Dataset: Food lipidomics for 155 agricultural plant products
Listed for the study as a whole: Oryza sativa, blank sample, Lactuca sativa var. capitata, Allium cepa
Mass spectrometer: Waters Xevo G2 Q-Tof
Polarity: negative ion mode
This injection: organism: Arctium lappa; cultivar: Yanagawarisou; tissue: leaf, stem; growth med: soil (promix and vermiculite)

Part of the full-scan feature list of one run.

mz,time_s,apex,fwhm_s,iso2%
120.055,764,1.8e2,2,-
673.449,765,4.0e2,2,-
127.051,765,2.3e2,1,-
692.440,765,2.2e2,5,-
136.056,765,1.8e2,2,-
913.376,765,3.5e2,1,-
320.717,765,3.4e2,3,-
146.964,765,3.4e2,3,-
144.883,765,3.2e2,1,-
793.442,766,4.5e2,3,-
124.047,766,1.9e2,1,-
791.424,766,3.7e2,2,-
698.482,766,2.9e2,4,-
174.958,766,1.8e2,2,-
100.935,767,3.4e2,4,-
219.844,767,2.1e2,1,-
110.039,767,1.8e2,2,-
221.841,767,2.9e2,2,-
148.053,767,1.8e2,1,-
324.714,768,2.2e2,2,-
951.327,768,1.7e2,1,-
320.713,768,3.0e2,4,-
142.886,768,3.0e2,3,-
670.459,768,4.0e2,3,-
672.469,768,6.3e2,2,-
793.426,768,2.8e2,4,-
792.417,769,4.6e2,2,-
146.967,769,2.3e2,2,-
231.934,769,2.1e2,2,-
699.492,769,1.8e2,2,-
691.429,770,2.5e2,3,-
322.713,770,4.9e2,8,-
162.845,770,3.1e2,1,-
219.844,770,2.6e2,4,-
158.973,770,2.6e2,2,-
187.858,770,1.9e2,2,-
794.423,770,2.7e2,1,-
182.836,770,2.5e2,3,-
136.052,770,1.6e2,1,-
791.402,770,2.3e2,2,-
793.421,771,1.7e2,2,-
144.881,771,2.4e2,3,-
142.882,771,1.8e2,1,-
162.838,772,4.4e2,3,-
320.720,772,3.2e2,6,-
669.450,772,6.6e2,6,-
174.957,772,3.2e2,3,-
673.475,773,4.6e2,5,-
696.467,773,6.7e2,6,-
697.471,773,6.5e2,1,-
142.883,773,2.1e2,3,-
109.042,774,6.4e2,5,-
137.008,774,2.6e2,1,-
189.860,774,1.8e2,2,-
144.878,774,2.2e2,1,-
130.966,774,2.0e2,2,-
672.465,774,5.0e2,6,-
322.713,774,3.9e2,2,-
694.436,774,3.0e2,3,-
188.973,774,2.2e2,2,-
146.962,774,2.1e2,3,-
694.451,775,3.5e2,3,-
692.423,775,2.2e2,2,-
146.965,775,4.2e2,1,-
304.914,775,3.8e2,3,-
123.056,777,2.5e2,2,-
673.468,777,2.9e2,3,-
697.469,777,3.8e2,2,-
132.866,778,2.0e2,2,-
187.857,778,1.9e2,2,-
160.840,778,2.7e2,3,-
669.440,778,4.9e2,3,-
109.043,778,3.8e2,2,-
691.436,778,2.4e2,2,-
210.949,778,2.1e2,2,-
308.907,778,4.3e2,1,-
106.040,778,2.6e2,7,-
188.971,779,2.0e2,6,-
320.718,779,3.6e2,3,-
180.923,779,2.8e2,3,-
210.945,780,3.4e2,5,-
130.966,780,2.9e2,4,-
106.043,780,2.1e2,3,-
126.882,780,1.8e2,2,-
696.443,780,3.0e2,2,-
180.918,781,5.3e2,2,-
304.911,781,4.9e2,1,-
187.860,781,2.1e2,2,-
144.881,781,2.7e2,2,-
142.881,781,2.3e2,5,-
322.718,781,4.0e2,3,-
691.431,782,1.5e2,1,-
672.465,783,3.2e2,3,-
172.866,783,1.5e2,4,-
318.930,783,2.1e2,6,-
696.468,783,2.1e2,3,-
219.844,784,2.3e2,4,-
174.952,785,5.3e2,2,-
694.448,785,1.6e2,1,-
123.057,785,2.0e2,2,-
210.948,785,3.1e2,6,-
106.041,786,3.4e2,2,-
693.453,786,3.1e2,4,-
669.440,786,2.7e2,1,-
673.487,786,2.7e2,1,-
160.842,786,3.7e2,1,-
320.715,786,5.7e2,1,-
130.966,786,2.6e2,2,-
304.919,787,1.8e2,2,-
174.955,787,5.2e2,3,-
144.878,787,2.5e2,5,-
669.452,787,2.0e2,2,-
180.921,787,4.7e2,6,-
697.471,787,1.8e2,5,-
320.720,788,2.8e2,2,-
694.445,788,1.7e2,2,-
187.860,788,3.9e2,3,-
162.841,788,3.6e2,6,-
162.837,788,3.0e2,5,-
182.921,789,6.0e2,4,-
141.863,789,1.7e2,2,-
132.867,790,4.1e2,4,-
210.945,790,2.6e2,2,-
180.925,790,6.4e2,2,-
695.473,790,3.2e2,2,-
142.883,790,2.5e2,2,-
320.719,791,2.4e2,1,-
146.966,791,2.1e2,4,-
182.921,791,6.1e2,3,-
134.033,792,1.5e2,1,-
146.956,792,2.6e2,2,-
166.907,792,2.0e2,2,-
318.727,792,6.9e2,2,-
219.842,793,2.9e2,2,-
696.456,793,2.3e2,1,-
142.880,794,1.5e2,3,-
134.872,794,3.9e2,2,-
341.044,794,2.5e2,4,-
123.900,795,2.3e2,3,-
182.918,795,5.2e2,2,-
187.855,795,2.8e2,2,-
160.841,795,2.8e2,3,-
162.834,795,4.0e2,2,-
166.908,795,2.0e2,2,-
184.915,795,1.8e2,3,-
205.939,795,1.5e2,1,-
320.714,796,2.5e2,3,-
137.008,796,3.3e2,2,-
695.463,796,4.7e2,1,-
228.978,797,1.6e2,3,-
136.863,797,4.2e2,3,-
106.041,798,1.7e2,2,-
219.848,798,2.3e2,2,-
230.766,798,1.9e2,3,-
695.454,798,2.7e2,3,-
322.711,798,2.3e2,3,-
206.972,798,2.5e2,2,-
162.839,798,2.4e2,4,-
693.448,798,1.5e2,2,-
134.036,799,3.7e2,1,-
252.998,799,3.3e2,2,-
671.452,799,2.9e2,2,-
203.939,799,2.4e2,4,-
168.904,799,2.4e2,2,-
174.956,799,3.4e2,4,-
205.936,800,2.9e2,1,-
123.055,800,2.3e2,1,-
160.837,800,2.6e2,2,-
280.822,800,1.8e2,2,-
187.858,800,1.6e2,3,-
234.764,801,1.6e2,4,-
212.896,801,1.6e2,2,-
341.048,801,2.4e2,1,-
234.757,801,2.2e2,3,-
168.903,801,4.7e2,1,-
210.946,801,3.7e2,3,-
162.839,802,3.1e2,2,-
671.472,802,3.0e2,2,-
320.711,802,1.5e2,3,-
693.460,802,3.1e2,2,-
137.007,802,1.8e2,2,-
106.041,802,1.6e2,1,-
207.939,802,1.5e2,2,-
203.936,803,2.2e2,3,-
139.897,803,1.6e2,2,-
144.881,803,2.2e2,3,-
166.907,804,3.2e2,5,-
136.863,804,2.4e2,2,-
212.893,804,1.6e2,1,-
160.845,804,1.8e2,1,-
320.718,805,2.6e2,3,-
168.902,805,2.1e2,2,-
278.738,805,1.6e2,2,-
210.951,805,3.4e2,4,-
322.713,805,2.4e2,2,-
219.845,806,2.2e2,2,-
184.918,806,4.0e2,3,-
205.935,807,2.1e2,2,-
236.757,807,2.0e2,1,-
299.005,807,1.9e2,1,-
210.900,807,1.5e2,4,-
322.709,808,1.9e2,3,-
136.861,808,4.8e2,1,-
174.959,808,3.0e2,1,-
219.849,808,1.9e2,3,-
142.881,808,1.8e2,6,-
166.909,809,2.9e2,2,-
106.039,809,1.6e2,4,-
230.765,810,2.5e2,1,-
320.716,810,1.9e2,3,-
223.798,810,1.6e2,2,-
184.918,810,3.4e2,3,-
166.903,810,3.1e2,2,-
160.839,810,1.6e2,1,-
223.796,811,1.8e2,2,-
184.916,812,2.6e2,2,-
123.059,812,2.0e2,3,-
123.054,812,1.7e2,2,-
341.047,812,1.5e2,3,-
136.865,812,3.1e2,4,-
178.977,812,2.9e2,1,-
274.742,812,2.6e2,2,-
203.933,813,2.0e2,1,-
671.456,813,1.6e2,2,-
234.762,813,3.1e2,4,-
146.965,813,2.0e2,2,-
251.995,813,1.6e2,3,-
109.042,813,3.2e2,2,-
206.973,813,2.8e2,1,-
174.954,813,3.3e2,1,-
322.712,813,3.1e2,4,-
160.839,814,5.0e2,1,-
210.949,814,4.8e2,3,-
144.880,814,2.6e2,1,-
324.719,814,1.7e2,2,-
232.765,814,4.4e2,2,-
109.038,814,5.5e2,3,-
187.860,814,2.4e2,4,-
671.467,815,1.7e2,2,-
142.879,815,2.8e2,2,-
178.978,816,1.8e2,2,-
106.039,816,2.0e2,3,-
324.713,816,1.6e2,1,-
256.956,816,1.5e2,3,-
174.953,817,1.9e2,2,-
232.764,817,4.4e2,2,-
123.056,817,2.5e2,3,-
228.976,817,3.9e2,2,-
695.468,817,5.0e2,1,-
107.023,817,1.9e2,2,-
109.041,818,6.7e2,4,-
178.973,818,2.9e2,1,-
276.742,818,2.6e2,2,-
274.744,818,2.1e2,2,-
180.835,818,3.2e2,4,-
210.945,819,2.9e2,2,-
168.902,819,2.4e2,2,-
230.765,819,2.6e2,5,-
236.756,819,1.7e2,2,-
322.711,819,3.2e2,2,-
184.916,819,2.0e2,2,-
206.972,820,2.3e2,2,-
178.976,820,2.2e2,1,-
219.845,820,1.5e2,2,-
109.037,820,3.4e2,2,-
136.860,821,4.3e2,1,-
166.910,821,2.2e2,3,-
142.881,821,1.6e2,2,-
166.905,821,2.8e2,4,-
276.737,821,2.3e2,2,-
320.718,821,1.7e2,2,-
176.841,821,5.9e2,6,-
210.954,821,4.5e2,2,-
280.728,821,4.1e2,2,-
234.756,821,3.6e2,2,-
203.936,822,2.6e2,2,-
228.982,822,2.4e2,1,-
278.738,822,4.7e2,1,-
693.460,822,4.0e2,1,-
109.037,823,4.6e2,1,-
144.882,823,2.5e2,4,-
230.977,823,1.7e2,3,-
180.840,823,5.4e2,5,-
341.048,823,2.8e2,3,-
322.710,824,2.2e2,2,-
136.860,824,3.7e2,2,-
109.040,825,4.6e2,3,-
174.954,825,3.0e2,4,-
164.837,825,1.9e2,2,-
205.939,825,1.6e2,3,-
162.841,825,3.3e2,1,-
228.978,825,2.9e2,4,-
184.949,825,2.3e2,2,-
106.040,825,2.6e2,2,-
130.039,826,2.2e2,3,-
137.007,826,2.0e2,1,-
160.842,826,3.3e2,2,-
693.445,826,2.0e2,2,-
276.738,827,2.6e2,2,-
671.474,827,1.7e2,3,-
136.860,828,2.8e2,2,-
234.762,828,2.7e2,7,-
251.994,828,1.7e2,1,-
109.042,828,5.1e2,3,-
176.842,829,6.8e2,8,-
210.948,829,4.1e2,1,-
230.975,829,1.8e2,2,-
230.769,830,2.1e2,4,-
206.976,830,2.0e2,3,-
162.835,830,3.3e2,3,-
160.846,830,1.7e2,1,-
203.942,830,3.0e2,4,-
276.739,830,3.0e2,2,-
178.978,830,2.4e2,1,-
228.977,831,1.5e2,2,-
320.719,831,3.6e2,1,-
671.450,831,1.6e2,2,-
160.841,831,2.3e2,3,-
210.949,831,3.4e2,4,-
106.040,832,2.8e2,2,-
142.881,832,2.5e2,2,-
187.864,832,1.9e2,1,-
180.837,832,3.4e2,2,-
696.465,832,2.4e2,2,-
219.845,832,2.2e2,2,-
256.956,833,1.9e2,3,-
146.964,833,2.0e2,1,-
341.050,833,1.9e2,2,-
144.881,834,3.6e2,1,-
320.714,834,2.7e2,3,-
176.845,834,6.8e2,2,-
278.738,834,3.3e2,2,-
252.996,834,2.4e2,2,-
236.754,835,1.5e2,2,-
671.457,835,3.1e2,1,-
136.863,835,4.4e2,3,-
671.469,835,1.8e2,5,-
234.760,836,3.5e2,6,-
322.708,836,2.3e2,2,-
219.845,836,1.5e2,2,-
176.844,837,5.7e2,5,-
232.765,837,3.9e2,3,-
276.738,838,4.6e2,2,-
168.906,838,3.2e2,1,-
206.970,839,3.8e2,1,-
232.767,839,3.1e2,1,-
174.957,839,3.0e2,2,-
210.949,839,4.6e2,5,-
187.863,839,3.4e2,3,-
124.047,839,1.7e2,2,-
184.916,839,1.6e2,5,-
166.906,841,2.4e2,1,-
136.863,841,2.2e2,3,-
125.900,841,2.5e2,2,-
234.759,841,1.6e2,1,-
180.840,841,4.9e2,2,-
189.856,841,1.5e2,2,-
324.713,841,1.5e2,2,-
320.715,842,2.6e2,3,-
219.845,842,2.1e2,3,-
166.909,842,1.9e2,4,-
160.844,843,3.6e2,1,-
206.970,843,2.5e2,3,-
137.011,843,1.9e2,4,-
182.961,843,1.8e2,2,-
205.939,843,3.3e2,2,-
144.881,843,2.2e2,3,-
123.056,843,1.7e2,1,-
142.883,843,1.6e2,2,-
132.867,844,6.0e2,10,-
195.810,844,4.2e2,2,-
322.715,844,2.3e2,2,-
276.742,844,1.8e2,4,-
256.956,845,2.7e2,2,-
141.870,845,1.6e2,3,-
184.918,846,1.9e2,2,-
187.857,846,1.9e2,2,-
168.912,846,1.7e2,2,-
210.945,846,3.4e2,3,-
197.812,847,1.7e2,2,-
164.836,847,1.9e2,1,-
160.842,847,3.3e2,2,-
206.975,847,2.7e2,1,-
189.857,848,2.0e2,5,-
162.840,848,5.2e2,2,-
166.907,848,2.1e2,2,-
144.884,848,2.3e2,3,-
143.863,848,2.0e2,2,-
210.951,848,3.3e2,2,-
322.713,848,2.1e2,3,-
106.042,849,3.0e2,2,-
230.767,849,2.1e2,2,-
232.768,849,3.1e2,1,-
184.919,849,2.0e2,4,-
187.860,849,2.5e2,3,-
695.468,850,2.2e2,2,-
123.058,851,2.7e2,2,-
137.011,851,1.8e2,2,-
228.974,851,3.3e2,1,-
166.910,851,2.4e2,2,-
